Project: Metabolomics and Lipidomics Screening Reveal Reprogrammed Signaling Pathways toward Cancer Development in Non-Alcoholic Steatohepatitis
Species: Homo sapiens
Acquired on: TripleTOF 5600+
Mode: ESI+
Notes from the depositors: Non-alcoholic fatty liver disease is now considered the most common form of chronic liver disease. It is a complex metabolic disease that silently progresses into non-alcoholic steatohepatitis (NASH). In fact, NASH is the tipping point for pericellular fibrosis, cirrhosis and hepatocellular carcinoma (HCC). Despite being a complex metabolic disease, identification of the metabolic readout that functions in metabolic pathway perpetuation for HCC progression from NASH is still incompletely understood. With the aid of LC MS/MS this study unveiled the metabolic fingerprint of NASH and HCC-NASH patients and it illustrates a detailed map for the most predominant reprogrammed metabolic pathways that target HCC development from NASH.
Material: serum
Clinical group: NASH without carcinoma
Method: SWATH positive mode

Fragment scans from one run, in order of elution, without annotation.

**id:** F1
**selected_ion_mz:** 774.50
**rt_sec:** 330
mz	Relative intensity (%)
372.0699	23
388.0417	63
404.0142	100
405.0111	26
721.1396	37
737.1276	22
753.0923	47
758.2167	28
771.8006	25
772.2957	22

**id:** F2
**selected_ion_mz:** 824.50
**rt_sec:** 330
mz	Relative intensity (%)
372.0647	39
388.0424	76
404.0131	99
737.1216	59
753.0769	36
804.8724	37
811.0463	43
819.8164	41
821.1423	100
822.1471	46

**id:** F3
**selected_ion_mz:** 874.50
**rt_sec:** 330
mz	Relative intensity (%)
372.0701	35
388.0416	100
404.0152	70
737.1188	85
754.0760	34
855.0996	44
856.4068	35
857.0251	29
872.6393	30
872.8254	33

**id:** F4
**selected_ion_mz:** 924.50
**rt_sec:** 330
mz	Relative intensity (%)
388.0395	65
404.0085	100
737.1002	56
754.1303	46
905.0645	79
905.4034	85
914.1473	51
918.3279	51
920.0576	57
921.9987	82

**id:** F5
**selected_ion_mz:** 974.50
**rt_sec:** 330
mz	Relative intensity (%)
388.0357	47
404.0141	100
405.0199	37
737.1381	37
954.4467	51
954.7794	75
955.1243	57
968.1317	47
968.4568	26
968.7902	51

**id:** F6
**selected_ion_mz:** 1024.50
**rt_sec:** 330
mz	Relative intensity (%)
366.0682	64
388.0430	39
404.0168	100
405.0161	29
406.0089	35
721.1428	53
737.1137	42
905.7169	43
1002.9387	51
1004.8698	46

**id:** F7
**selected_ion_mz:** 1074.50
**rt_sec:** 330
mz	Relative intensity (%)
366.0632	30
388.0438	28
404.0141	100
721.1447	37
737.1212	62
770.0753	36
1051.2427	37
1061.7543	60
1065.0930	33
1070.9852	56

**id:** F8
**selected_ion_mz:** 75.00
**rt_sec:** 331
mz	Relative intensity (%)
53.0028	8
53.0384	6
55.0544	8
59.0503	100
60.0463	11
61.0345	32
65.0380	4
69.0462	13
70.0646	4
72.0452	5

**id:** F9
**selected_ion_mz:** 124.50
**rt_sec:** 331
mz	Relative intensity (%)
58.0655	62
59.0497	55
65.0391	23
70.0656	23
86.0611	31
86.0967	46
91.0553	22
115.0437	24
118.0877	100
121.0320	24

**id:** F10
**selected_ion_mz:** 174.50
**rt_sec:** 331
mz	Relative intensity (%)
55.0537	50
72.0802	96
107.0470	26
110.0594	34
113.1063	33
135.0422	46
136.0397	34
153.0658	83
159.1107	100
160.0752	31

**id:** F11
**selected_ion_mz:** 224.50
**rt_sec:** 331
mz	Relative intensity (%)
85.0264	79
91.0530	47
119.0471	64
123.0427	65
136.0737	100
149.0221	56
159.0625	46
165.0525	74
205.1555	70
218.1369	85

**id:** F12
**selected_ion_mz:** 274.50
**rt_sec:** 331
mz	Relative intensity (%)
120.0801	19
137.0460	28
149.0228	100
150.0253	11
151.0604	11
152.0582	12
205.0865	8
230.1395	8
258.1275	9
262.1672	10

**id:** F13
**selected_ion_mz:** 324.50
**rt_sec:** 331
mz	Relative intensity (%)
110.0605	4
141.0192	3
152.0710	100
153.0745	10
174.0530	4

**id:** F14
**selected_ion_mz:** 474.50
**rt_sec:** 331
mz	Relative intensity (%)
147.0651	35
159.1133	45
221.0856	51
341.0177	96
369.1240	39
404.0156	37
429.0871	79
445.1183	100
446.1273	41
459.1749	40

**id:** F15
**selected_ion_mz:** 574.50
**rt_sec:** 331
mz	Relative intensity (%)
223.1093	24
253.1214	44
350.0815	42
372.0615	62
388.0390	100
404.0120	70
447.9966	29
553.1627	50
555.2585	28
556.2519	25

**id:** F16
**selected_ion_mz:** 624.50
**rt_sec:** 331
mz	Relative intensity (%)
355.0719	30
356.0703	11
372.0703	11
388.0436	22
404.0197	16
603.9351	8
610.1875	100
611.1855	60
612.1829	44
613.1761	29

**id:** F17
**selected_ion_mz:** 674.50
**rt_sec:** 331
mz	Relative intensity (%)
341.0151	33
345.0295	21
350.0857	62
366.0650	20
372.0697	100
373.0745	33
388.0371	77
404.0142	56
429.0902	39
431.0932	29

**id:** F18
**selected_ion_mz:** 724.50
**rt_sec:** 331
mz	Relative intensity (%)
372.0674	37
388.0381	100
389.0510	14
390.0405	13
404.0147	51
406.0072	16
715.1307	14
716.5777	13
721.1529	59
722.1545	29

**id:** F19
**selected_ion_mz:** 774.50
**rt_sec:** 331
mz	Relative intensity (%)
388.0412	46
404.0195	100
737.1216	18
753.0906	53
754.1071	19
755.1157	23
758.2251	45
759.2283	35
760.2230	19
772.2910	31

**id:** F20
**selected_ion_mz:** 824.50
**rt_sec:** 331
mz	Relative intensity (%)
388.0417	59
404.0139	100
721.1339	28
755.0907	32
807.3134	30
810.6215	28
811.0662	65
814.0757	30
821.3915	35
821.9133	42

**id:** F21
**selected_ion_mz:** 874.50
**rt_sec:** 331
mz	Relative intensity (%)
372.0595	37
388.0430	96
404.0132	100
721.1889	38
737.0973	63
754.0841	39
853.0251	47
869.0245	36
872.0118	57
872.8656	45

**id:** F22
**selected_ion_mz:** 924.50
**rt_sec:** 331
mz	Relative intensity (%)
366.0729	28
388.0371	57
404.0185	100
608.0925	22
721.1384	27
737.1200	38
738.1464	24
895.0680	28
905.7376	32
907.4603	20

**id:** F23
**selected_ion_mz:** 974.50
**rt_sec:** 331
mz	Relative intensity (%)
388.0417	45
404.0163	100
405.0088	34
406.0130	40
721.1599	71
737.1235	31
753.0906	42
954.7842	29
955.4350	38
964.1238	38

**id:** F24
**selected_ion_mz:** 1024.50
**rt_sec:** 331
mz	Relative intensity (%)
388.0501	39
404.0170	100
715.1186	31
721.1451	31
737.1182	38
1002.7714	37
1010.9509	49
1011.5065	37
1016.0251	42
1019.1921	37

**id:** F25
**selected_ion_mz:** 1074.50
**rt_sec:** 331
mz	Relative intensity (%)
404.0144	100
1052.9926	69
1061.9292	70
1063.1290	96
1063.8352	70
1065.2985	70
1068.4694	79
1070.2505	96
1071.2118	79
1072.0823	79

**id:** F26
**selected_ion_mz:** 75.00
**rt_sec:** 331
mz	Relative intensity (%)
53.0024	13
53.0397	7
55.0548	10
59.0498	100
60.0434	15
60.0815	6
61.0374	17
69.0445	18
70.0656	6
72.0439	5

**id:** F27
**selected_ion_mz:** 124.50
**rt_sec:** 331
mz	Relative intensity (%)
58.0645	73
59.0475	54
59.0724	24
65.0378	30
70.0638	36
72.0803	49
86.0594	27
86.0951	73
115.0394	26
118.0846	100

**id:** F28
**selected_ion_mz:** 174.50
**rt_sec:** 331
mz	Relative intensity (%)
55.0531	40
72.0792	78
110.0581	27
113.1060	38
133.0323	23
135.0439	42
136.0386	31
153.0645	62
159.1117	100
160.0735	42

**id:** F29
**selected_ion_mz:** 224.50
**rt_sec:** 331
mz	Relative intensity (%)
85.0282	61
91.0531	49
119.0498	51
123.0440	58
136.0749	100
149.0238	89
159.0647	58
165.0544	86
205.1577	77
218.1400	71

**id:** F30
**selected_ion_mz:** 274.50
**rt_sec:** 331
mz	Relative intensity (%)
120.0796	13
137.0436	18
149.0223	100
150.0245	11
151.0597	9
152.0553	7
205.0840	7
230.1386	6
258.1191	6
262.1607	9

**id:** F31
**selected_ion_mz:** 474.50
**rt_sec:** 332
mz	Relative intensity (%)
147.0660	40
221.0863	54
341.0189	100
369.1267	50
388.0424	51
429.0909	62
430.0840	38
445.1207	91
446.1218	36
459.1851	48

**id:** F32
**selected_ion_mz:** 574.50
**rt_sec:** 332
mz	Relative intensity (%)
221.0855	33
253.1194	28
350.0872	38
372.0657	56
388.0406	100
404.0144	69
552.2202	28
553.1740	55
569.1465	43
572.1437	38

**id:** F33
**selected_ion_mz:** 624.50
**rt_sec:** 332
mz	Relative intensity (%)
221.0835	27
266.9987	24
355.0668	91
372.0701	33
388.0405	40
404.0162	21
610.1807	100
611.1893	47
612.1777	59
614.1838	25

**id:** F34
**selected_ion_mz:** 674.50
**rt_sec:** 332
mz	Relative intensity (%)
341.0192	22
350.0825	61
355.0623	23
366.0537	36
372.0627	96
388.0388	100
404.0101	74
429.0856	49
430.0875	25
651.2254	23

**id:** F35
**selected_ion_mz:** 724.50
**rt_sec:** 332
mz	Relative intensity (%)
372.0674	32
388.0406	100
389.0453	14
390.0377	10
404.0166	39
406.0101	14
702.2726	10
717.3422	10
721.1473	59
722.1508	18

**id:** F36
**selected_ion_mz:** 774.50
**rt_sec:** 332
mz	Relative intensity (%)
388.0389	56
404.0160	85
721.1486	24
753.0814	61
754.0987	37
758.2196	100
759.2151	31
760.2311	63
765.6910	24
769.0678	23

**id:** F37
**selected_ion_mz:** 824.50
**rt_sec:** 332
mz	Relative intensity (%)
388.0378	58
404.0108	100
721.1403	22
769.0699	23
803.4555	23
803.8472	40
806.3959	24
811.0524	42
820.8898	23
821.1447	38

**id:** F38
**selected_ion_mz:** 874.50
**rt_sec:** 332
mz	Relative intensity (%)
388.0363	43
404.0157	100
406.0202	27
721.1364	46
722.1387	24
737.1181	60
857.1591	29
867.1689	23
869.0081	46
872.8492	30

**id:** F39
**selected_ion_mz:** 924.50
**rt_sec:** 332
mz	Relative intensity (%)
366.0624	33
388.0375	45
404.0076	100
429.0911	25
721.1504	32
738.1151	25
901.7662	36
904.0561	32
906.2470	27
908.2407	27

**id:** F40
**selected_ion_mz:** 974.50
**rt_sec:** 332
mz	Relative intensity (%)
388.0374	55
404.0210	100
739.1497	38
753.0800	38
954.4498	86
954.8012	41
955.1257	53
955.4266	43
959.0880	43
968.8017	36

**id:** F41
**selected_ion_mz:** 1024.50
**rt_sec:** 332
mz	Relative intensity (%)
366.0467	49
388.0373	68
404.0142	100
721.1403	40
962.4429	41
1003.5024	42
1003.9364	39
1004.8610	36
1014.8166	31
1018.8109	52

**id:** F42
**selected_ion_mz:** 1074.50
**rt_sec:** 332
mz	Relative intensity (%)
388.0383	56
404.0236	100
721.1459	32
722.1766	44
737.1031	30
739.1481	28
1055.3416	29
1068.1624	29
1068.9194	58
1071.1936	39

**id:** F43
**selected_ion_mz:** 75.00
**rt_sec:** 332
mz	Relative intensity (%)
53.0013	10
53.0374	4
55.0531	5
58.0639	4
59.0491	100
60.0443	18
61.0327	24
69.0419	14
70.0656	5
72.0445	4

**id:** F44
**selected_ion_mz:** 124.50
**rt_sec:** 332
mz	Relative intensity (%)
55.0528	29
58.0638	100
59.0480	68
65.0373	29
86.0936	43
91.0535	22
93.0542	27
118.0834	94
121.0254	28
122.0948	22

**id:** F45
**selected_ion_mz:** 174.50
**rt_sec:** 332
mz	Relative intensity (%)
55.0546	39
72.0800	47
133.0376	19
135.0447	71
136.0425	33
149.0246	31
153.0666	79
159.1141	100
160.0760	42
162.1107	20

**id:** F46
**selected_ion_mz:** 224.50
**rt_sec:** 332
mz	Relative intensity (%)
85.0285	58
119.0494	54
123.0437	55
136.0770	100
149.0232	53
159.0661	57
165.0562	77
177.1006	53
205.1585	60
218.1411	91

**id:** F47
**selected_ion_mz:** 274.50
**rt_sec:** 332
mz	Relative intensity (%)
120.0803	15
137.0447	16
140.0165	15
149.0227	100
150.0252	14
151.0603	9
152.0576	8
182.0289	7
205.0860	9
262.1628	12

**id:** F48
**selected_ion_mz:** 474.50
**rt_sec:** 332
mz	Relative intensity (%)
147.0650	37
207.0305	34
221.0833	47
341.0183	84
342.0173	36
369.1238	35
388.0412	42
429.0890	54
445.1186	100
446.1187	36

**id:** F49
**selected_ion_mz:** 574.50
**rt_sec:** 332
mz	Relative intensity (%)
208.0366	22
271.0786	23
350.0817	37
372.0713	96
388.0432	100
404.0188	52
551.2190	22
553.1635	75
556.2768	26
557.2856	27

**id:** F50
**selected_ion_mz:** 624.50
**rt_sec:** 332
mz	Relative intensity (%)
221.0849	19
355.0717	67
356.0723	25
372.0718	14
388.0422	33
404.0141	19
610.1855	100
611.1865	56
612.1848	46
613.1846	22

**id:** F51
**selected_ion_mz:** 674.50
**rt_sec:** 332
mz	Relative intensity (%)
341.0147	17
350.0858	38
355.0720	18
372.0671	100
388.0403	75
404.0185	82
406.0157	26
429.0892	38
430.0908	23
651.2679	16

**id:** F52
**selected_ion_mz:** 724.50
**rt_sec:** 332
mz	Relative intensity (%)
372.0708	41
388.0404	100
389.0552	23
404.0125	48
405.0172	13
406.0093	15
711.7967	12
713.2731	14
714.2755	11
721.1456	44

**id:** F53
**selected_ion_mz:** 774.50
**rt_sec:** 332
mz	Relative intensity (%)
388.0366	60
404.0163	95
721.1428	46
753.0890	100
758.2249	64
759.2227	61
760.2223	44
765.9859	41
772.3160	34
772.5240	39

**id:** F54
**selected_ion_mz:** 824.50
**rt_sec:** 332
mz	Relative intensity (%)
388.0438	62
404.0177	100
721.1458	44
737.1162	57
811.0851	32
811.4014	87
812.3948	35
820.3760	35
821.1440	60
821.8936	40

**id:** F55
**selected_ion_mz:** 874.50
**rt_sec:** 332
mz	Relative intensity (%)
372.0633	29
388.0492	56
404.0124	100
722.1470	29
737.1308	33
754.0580	27
851.7348	32
869.6992	27
872.3333	27
872.8130	29

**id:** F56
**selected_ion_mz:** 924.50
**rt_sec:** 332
mz	Relative intensity (%)
388.0467	58
404.0212	100
753.1113	32
902.4363	39
905.4283	40
906.2755	44
908.0194	39
912.7256	35
913.0780	46
918.3835	35

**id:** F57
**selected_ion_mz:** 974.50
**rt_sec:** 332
mz	Relative intensity (%)
388.0479	31
404.0144	100
739.1289	31
753.0695	27
952.0485	35
954.4565	56
954.7939	72
955.4565	36
960.9321	36
967.4985	46

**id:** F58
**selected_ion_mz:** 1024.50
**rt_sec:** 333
mz	Relative intensity (%)
388.0325	25
404.0125	100
405.0161	32
1001.4009	42
1007.8510	37
1011.4588	21
1014.1824	27
1014.3983	21
1016.1711	21
1021.4451	21

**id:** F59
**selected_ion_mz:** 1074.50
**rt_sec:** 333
mz	Relative intensity (%)
388.0390	43
404.0139	100
737.1329	41
1020.3892	57
1037.9946	58
1051.3226	45
1052.8578	39
1056.3289	58
1058.0068	58
1070.9750	45

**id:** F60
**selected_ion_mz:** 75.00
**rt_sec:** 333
mz	Relative intensity (%)
53.0019	11
53.0374	9
55.0527	11
58.0632	9
59.0490	100
60.0438	12
61.0253	10
61.0386	13
65.0391	5
69.0433	20

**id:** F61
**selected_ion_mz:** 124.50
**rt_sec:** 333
mz	Relative intensity (%)
58.0638	44
59.0490	50
59.0718	16
65.0374	27
70.0638	20
73.0639	18
77.0372	17
86.0964	37
118.0863	100
121.0277	24

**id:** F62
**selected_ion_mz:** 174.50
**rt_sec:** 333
mz	Relative intensity (%)
55.0549	21
72.0812	46
113.1082	20
135.0449	51
136.0424	34
149.0232	19
153.0673	73
159.1147	100
160.0773	49
162.1132	21

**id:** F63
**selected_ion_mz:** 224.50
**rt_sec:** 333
mz	Relative intensity (%)
70.0658	30
85.0287	53
119.0489	42
123.0438	47
136.0755	71
149.0230	88
165.0547	74
205.1592	100
211.1086	87
218.1353	66

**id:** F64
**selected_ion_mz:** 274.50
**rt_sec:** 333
mz	Relative intensity (%)
120.0793	15
137.0452	16
140.0155	35
149.0223	100
150.0255	7
151.0605	10
152.0573	7
182.0244	10
208.0423	8
258.1343	7

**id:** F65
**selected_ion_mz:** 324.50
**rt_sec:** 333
mz	Relative intensity (%)
110.0589	4
141.0164	3
152.0687	100
153.0722	10
174.0506	5

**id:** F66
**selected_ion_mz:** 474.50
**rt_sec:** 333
mz	Relative intensity (%)
147.0660	34
221.0827	40
281.0534	36
341.0179	100
342.0203	34
369.1235	36
388.0414	46
404.0189	34
429.0900	68
445.1194	86

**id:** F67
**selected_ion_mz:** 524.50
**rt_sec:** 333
mz	Relative intensity (%)
147.0643	22
204.0847	26
221.0836	23
281.0497	100
282.0492	43
388.0384	44
404.0144	23
415.0348	24
503.1115	32
519.1393	30

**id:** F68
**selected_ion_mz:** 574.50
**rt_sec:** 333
mz	Relative intensity (%)
271.0755	27
350.0815	55
355.0541	24
372.0633	44
388.0390	100
404.0152	66
553.1656	43
561.3505	20
562.2233	20
569.1370	27

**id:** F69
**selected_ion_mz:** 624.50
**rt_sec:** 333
mz	Relative intensity (%)
221.0871	15
355.0701	66
356.0647	22
372.0655	20
388.0372	28
404.0164	20
610.1794	100
611.1807	76
612.1865	34
613.1802	33

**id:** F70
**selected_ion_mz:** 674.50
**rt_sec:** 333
mz	Relative intensity (%)
341.0183	53
350.0894	73
355.0679	35
366.0564	31
372.0694	68
388.0467	100
404.0194	78
406.0124	29
429.0963	74
430.0977	41

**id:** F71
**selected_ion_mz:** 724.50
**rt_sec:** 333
mz	Relative intensity (%)
372.0711	38
388.0400	100
389.0505	32
390.0435	20
404.0151	63
709.4540	18
715.1528	17
716.3446	19
721.1447	97
722.0848	21

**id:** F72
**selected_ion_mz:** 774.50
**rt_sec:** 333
mz	Relative intensity (%)
388.0401	36
404.0187	72
721.1373	31
753.0969	78
754.0825	57
758.2272	100
759.2182	86
760.2171	78
762.2278	33
769.3657	38

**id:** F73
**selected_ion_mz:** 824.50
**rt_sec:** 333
mz	Relative intensity (%)
388.0428	63
404.0092	100
405.0149	56
811.1462	71
817.3560	47
820.9330	53
821.1472	56
821.4151	65
821.8862	92
822.6739	53

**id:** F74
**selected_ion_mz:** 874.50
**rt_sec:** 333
mz	Relative intensity (%)
388.0388	59
404.0157	100
737.1102	56
753.0749	45
854.3898	40
855.6753	63
856.0004	79
857.0585	37
858.8826	32
864.3212	42

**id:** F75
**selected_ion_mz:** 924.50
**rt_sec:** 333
mz	Relative intensity (%)
388.0373	56
404.0128	100
721.1361	61
900.7668	60
904.4086	58
907.2652	51
910.2491	43
913.0717	72
915.8224	40
920.3683	75

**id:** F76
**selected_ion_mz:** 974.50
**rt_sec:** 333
mz	Relative intensity (%)
388.0381	76
404.0149	100
737.1122	40
933.3849	42
952.8401	43
954.4670	45
954.7830	55
955.1033	65
955.4423	36
966.3401	38

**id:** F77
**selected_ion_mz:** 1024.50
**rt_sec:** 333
mz	Relative intensity (%)
388.0466	53
404.0117	100
680.0598	35
737.1212	36
769.0569	43
1002.1367	35
1002.8701	35
1005.4119	99
1006.2673	43
1021.0642	50

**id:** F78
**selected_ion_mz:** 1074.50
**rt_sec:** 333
mz	Relative intensity (%)
388.0377	96
404.0146	100
405.0227	37
737.1089	44
738.1329	56
1035.8555	37
1054.6937	37
1057.2374	68
1063.2744	45
1065.8540	45

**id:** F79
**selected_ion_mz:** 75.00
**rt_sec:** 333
mz	Relative intensity (%)
53.0020	14
56.0477	5
58.0287	4
59.0490	100
59.8632	5
60.0453	15
60.0795	6
61.0332	25
69.0430	23
70.0637	7

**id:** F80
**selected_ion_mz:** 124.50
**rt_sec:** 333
mz	Relative intensity (%)
58.0662	65
59.0501	56
65.0390	23
70.0654	28
77.0399	23
86.0604	23
86.0975	36
91.0544	24
118.0868	100
121.0281	21

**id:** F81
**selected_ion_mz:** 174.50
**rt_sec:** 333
mz	Relative intensity (%)
55.0539	34
72.0808	50
103.0537	34
110.0609	31
120.0817	99
135.0443	53
153.0670	63
159.1129	100
160.0768	61
162.1124	37

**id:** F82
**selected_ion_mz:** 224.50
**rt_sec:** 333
mz	Relative intensity (%)
85.0284	32
119.0488	37
123.0437	38
136.0754	66
149.0222	64
159.0662	28
165.0547	44
205.1576	65
211.1086	100
218.1392	34

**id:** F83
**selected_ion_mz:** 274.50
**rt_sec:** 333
mz	Relative intensity (%)
120.0793	11
137.0445	13
140.0153	37
149.0220	100
150.0250	10
151.0598	8
182.0250	17
205.0854	7
208.0417	7
271.0734	10

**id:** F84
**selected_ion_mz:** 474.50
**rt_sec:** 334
mz	Relative intensity (%)
221.0855	47
341.0209	100
342.0193	30
369.1235	49
388.0373	36
429.0928	75
431.0900	31
445.1233	73
446.1232	42
459.1797	32

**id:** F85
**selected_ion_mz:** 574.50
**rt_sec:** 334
mz	Relative intensity (%)
223.1014	19
271.0754	22
350.0852	27
372.0641	40
373.0781	19
388.0415	100
404.0172	39
554.1648	19
567.3156	18
569.1413	29

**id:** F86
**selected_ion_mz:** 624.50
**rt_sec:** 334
mz	Relative intensity (%)
281.0505	18
355.0697	79
356.0709	27
357.0671	21
388.0392	39
404.0178	26
610.1870	100
611.1906	66
612.1909	75
613.1755	24

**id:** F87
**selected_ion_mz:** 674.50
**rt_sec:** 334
mz	Relative intensity (%)
221.0839	18
341.0197	23
350.0883	23
355.0717	19
372.0703	66
388.0395	59
404.0132	100
429.0883	54
430.0940	28
656.2536	19

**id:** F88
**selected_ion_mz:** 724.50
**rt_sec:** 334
mz	Relative intensity (%)
372.0648	30
388.0417	100
389.0406	29
390.0351	20
404.0134	59
702.3027	16
705.2682	28
709.6760	14
721.1460	90
722.1465	26

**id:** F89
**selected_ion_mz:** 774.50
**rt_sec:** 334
mz	Relative intensity (%)
388.0382	98
404.0141	100
405.0067	40
721.1436	35
737.1233	30
753.0972	38
758.2307	50
759.2323	52
760.2096	30
772.3091	30

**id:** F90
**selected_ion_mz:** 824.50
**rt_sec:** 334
mz	Relative intensity (%)
388.0434	55
390.0498	20
404.0098	100
737.1195	61
797.0184	23
806.8964	19
810.8871	21
811.0175	19
821.1354	36
821.4112	36

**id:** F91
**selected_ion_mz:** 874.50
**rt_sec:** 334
mz	Relative intensity (%)
388.0436	82
404.0155	100
721.1571	40
737.1311	58
737.1838	34
753.1044	36
851.3752	39
852.4178	73
864.8130	44
872.8337	47

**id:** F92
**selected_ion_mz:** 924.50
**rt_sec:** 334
mz	Relative intensity (%)
388.0351	27
404.0100	91
737.1132	36
900.7433	32
901.4059	36
903.6231	36
905.0585	100
905.4122	20
908.2307	30
922.0289	32

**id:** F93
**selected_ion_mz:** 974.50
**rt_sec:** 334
mz	Relative intensity (%)
388.0476	49
404.0149	100
951.0397	39
953.3981	68
954.1995	45
955.7280	51
968.1071	40
968.7886	52
969.1678	63
969.7673	51

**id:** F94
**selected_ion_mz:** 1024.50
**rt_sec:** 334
mz	Relative intensity (%)
241.9986	21
366.0580	26
388.0360	58
404.0157	100
405.0194	25
406.0196	51
737.1074	56
1002.9745	45
1003.9347	35
1016.4640	60

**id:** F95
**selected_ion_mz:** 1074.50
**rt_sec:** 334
mz	Relative intensity (%)
388.0375	83
404.0110	100
721.1437	35
1053.1532	30
1054.9000	36
1055.0422	30
1055.7212	42
1058.9973	54
1061.4739	54
1071.1211	61

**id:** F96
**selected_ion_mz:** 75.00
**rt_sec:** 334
mz	Relative intensity (%)
53.0029	6
56.0508	7
58.0650	9
59.0503	100
60.0457	11
61.0405	18
65.0402	5
69.0442	21
70.0661	5
73.0661	5

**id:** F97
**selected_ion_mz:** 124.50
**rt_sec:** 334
mz	Relative intensity (%)
58.0661	47
59.0505	59
65.0396	35
77.0399	57
86.0975	43
91.0539	42
103.0561	67
118.0880	100
120.0819	93
121.0301	24

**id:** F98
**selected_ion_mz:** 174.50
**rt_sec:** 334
mz	Relative intensity (%)
77.0372	8
103.0530	20
120.0801	100
121.0834	14
135.0437	9
146.0603	7
153.0661	12
159.1138	13
160.0748	12
166.0872	10

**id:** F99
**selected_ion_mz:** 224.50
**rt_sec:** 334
mz	Relative intensity (%)
70.0645	26
91.0527	24
119.0479	30
136.0742	51
146.0586	44
149.0220	34
165.0552	35
205.1581	29
211.1075	100
218.1372	29

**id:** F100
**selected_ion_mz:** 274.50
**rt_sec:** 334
mz	Relative intensity (%)
120.0797	19
137.0451	12
140.0157	52
149.0224	100
150.0260	10
151.0605	12
182.0260	16
208.0405	11
262.1633	8
271.0728	9
